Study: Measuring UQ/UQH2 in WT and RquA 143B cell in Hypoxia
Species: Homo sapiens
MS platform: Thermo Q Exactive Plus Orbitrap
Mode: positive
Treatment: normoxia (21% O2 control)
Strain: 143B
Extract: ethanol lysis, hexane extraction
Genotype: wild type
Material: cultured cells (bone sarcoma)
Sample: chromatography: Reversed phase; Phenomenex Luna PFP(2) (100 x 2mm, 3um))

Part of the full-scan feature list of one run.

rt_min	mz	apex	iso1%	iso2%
1.55	801.056	6.0e4	-	-
1.55	816.563	5.1e4	-	-
1.55	724.530	5.6e4	-	-
1.55	852.486	5.4e4	-	-
1.56	887.548	7.2e4	-	-
1.56	876.542	5.9e4	-	-
1.56	728.554	7.3e4	-	-
1.56	876.532	5.8e4	-	-
1.56	817.710	5.6e4	-	-
1.56	775.043	5.2e4	-	-
1.56	846.525	5.7e4	-	-
1.56	830.562	5.2e4	-	-
1.56	865.650	4.3e4	-	-
1.56	760.059	5.4e4	-	-
1.56	741.539	5.9e4	-	-
1.57	785.077	4.6e4	-	-
1.57	781.560	1.1e5	-	-
1.57	610.592	1.0e5	-	-
1.57	628.534	1.0e5	-	-
1.57	863.652	5.6e4	-	-
1.57	798.607	1.7e5	-	-
1.57	824.645	9.4e4	-	-
1.57	772.068	6.3e4	-	-
1.57	738.555	6.2e4	-	-
1.57	833.586	5.0e4	-	-
1.58	788.049	5.0e4	-	-
1.58	690.545	8.2e4	-	-
1.58	886.524	7.2e4	-	-
1.58	851.494	5.1e4	-	-
1.58	751.545	7.2e4	-	-
1.58	765.573	5.6e4	-	-
1.58	787.486	6.4e4	-	-
1.59	807.571	9.7e4	-	-
1.59	657.239	7.3e4	-	-
1.59	605.548	7.3e4	-	-
1.59	824.639	8.1e4	-	-
1.59	724.517	7.8e4	-	-
1.59	835.618	7.4e4	-	-
1.59	735.472	4.9e4	-	-
1.60	611.603	5.5e4	-	-
1.60	845.529	4.4e4	-	-
1.60	705.595	7.4e4	-	-
1.60	724.529	6.8e4	-	-
1.61	647.458	1.4e5	51	-
1.61	680.484	1.0e5	55	-
1.62	790.534	1.5e5	-	-
1.62	678.507	7.1e4	-	-
1.62	863.637	5.0e4	-	-
1.63	833.587	4.3e4	-	-
1.63	781.572	7.8e4	-	-
1.63	790.555	1.7e5	-	-
1.63	801.632	1.3e5	-	-
1.63	787.483	5.3e4	-	-
1.64	864.662	6.6e4	-	-
1.64	844.535	5.0e4	-	-
1.64	705.596	6.7e4	-	-
1.65	798.608	1.4e5	-	-
1.65	601.522	5.0e4	-	-
1.65	886.530	6.0e4	84	-
1.66	790.556	1.6e5	-	-
1.66	678.507	8.2e4	-	-
1.66	605.538	1.1e5	-	-
1.66	751.543	6.0e4	-	-
1.66	678.903	5.3e4	-	-
1.67	802.696	5.2e4	-	-
1.68	798.617	1.4e5	-	-
1.69	647.457	9.9e4	-	-
1.69	685.437	5.5e4	-	-
1.69	738.544	5.9e4	-	-
1.69	864.660	7.9e4	-	-
1.69	799.548	5.4e4	-	-
1.69	765.574	4.9e4	-	-
1.69	790.533	1.8e5	-	-
1.69	686.540	5.3e4	-	-
1.70	741.539	4.7e4	-	-
1.70	728.555	6.9e4	-	-
1.70	801.628	1.5e5	-	-
1.70	610.592	1.3e5	-	-
1.70	751.554	7.1e4	-	-
1.70	835.622	6.8e4	-	-
1.71	632.636	8.9e4	-	-
1.71	600.609	5.0e4	-	-
1.71	863.650	5.8e4	-	-
1.71	793.065	4.8e4	-	-
1.71	629.547	5.9e4	-	-
1.71	738.556	5.6e4	-	-
1.72	647.456	1.2e5	-	-
1.72	680.485	9.8e4	-	-
1.72	665.453	4.8e4	-	-
1.72	791.546	1.1e5	-	-
1.72	886.532	5.8e4	-	-
1.72	876.558	5.4e4	-	-
1.72	740.535	1.3e5	-	-
1.72	787.304	6.9e4	-	-
1.72	755.565	5.1e4	-	-
1.73	824.648	9.4e4	-	-
1.73	780.050	4.7e4	-	-
1.73	798.604	1.4e5	-	-
1.73	902.558	4.4e4	-	-
1.73	750.534	1.3e5	-	-
